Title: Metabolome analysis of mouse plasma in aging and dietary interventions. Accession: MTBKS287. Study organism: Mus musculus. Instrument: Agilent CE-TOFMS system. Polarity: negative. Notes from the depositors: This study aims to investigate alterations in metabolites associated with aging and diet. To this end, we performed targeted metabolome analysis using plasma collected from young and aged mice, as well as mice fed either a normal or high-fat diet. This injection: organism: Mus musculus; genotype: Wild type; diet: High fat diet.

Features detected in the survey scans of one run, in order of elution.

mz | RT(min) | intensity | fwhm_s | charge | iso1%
106.021 | 20.37 | 1.9e3 | 58 | - | -
61.536 | 20.37 | 1.8e3 | 7 | - | -
62.023 | 20.38 | 2.4e3 | 4 | - | -
118.135 | 20.38 | 1.9e3 | 6 | - | -
58.941 | 20.39 | 4.6e3 | 5 | - | -
120.766 | 20.39 | 2.8e3 | 6 | - | -
60.835 | 20.40 | 2.7e3 | 9 | - | -
118.432 | 20.41 | 1.8e3 | 7 | - | -
73.030 | 20.41 | 1.4e3 | 53 | - | -
92.313 | 20.43 | 3.2e3 | 7 | - | -
61.728 | 20.44 | 1.5e3 | 7 | - | -
92.133 | 20.45 | 1.1e4 | 39 | - | -
194.984 | 20.45 | 2.7e3 | 5 | - | -
92.391 | 20.45 | 2.6e3 | 5 | - | -
121.688 | 20.45 | 1.7e3 | 10 | - | -
61.477 | 20.46 | 1.8e3 | 3 | - | -
61.746 | 20.46 | 1.6e3 | 6 | - | -
58.865 | 20.48 | 4.0e3 | 5 | - | -
58.642 | 20.48 | 3.8e3 | 3 | - | -
120.191 | 20.49 | 7.0e3 | 4 | - | -
92.357 | 20.49 | 3.1e3 | 5 | - | -
134.044 | 20.49 | 2.8e3 | 73 | - | -
144.991 | 20.49 | 2.4e3 | 18 | - | -
60.229 | 20.50 | 5.7e3 | 5 | - | -
61.554 | 20.50 | 1.7e3 | 5 | - | -
91.034 | 20.50 | 1.5e3 | 8 | - | -
61.655 | 20.51 | 1.6e3 | 7 | - | -
61.376 | 20.53 | 2.0e3 | 4 | - | -
60.292 | 20.54 | 5.3e3 | 6 | - | -
120.358 | 20.54 | 4.7e3 | 4 | - | -
119.714 | 20.55 | 1.0e4 | 5 | - | -
58.740 | 20.55 | 4.0e3 | 3 | - | -
194.984 | 20.56 | 2.7e3 | 13 | - | -
94.018 | 20.57 | 4.2e3 | 13 | - | -
118.400 | 20.59 | 1.9e3 | 7 | - | -
60.437 | 20.60 | 4.4e3 | 6 | - | -
117.985 | 20.60 | 1.7e3 | 6 | - | -
118.047 | 20.60 | 1.7e3 | 5 | - | -
118.971 | 20.60 | 1.7e3 | 6 | - | -
61.957 | 20.60 | 1.4e3 | 15 | - | -
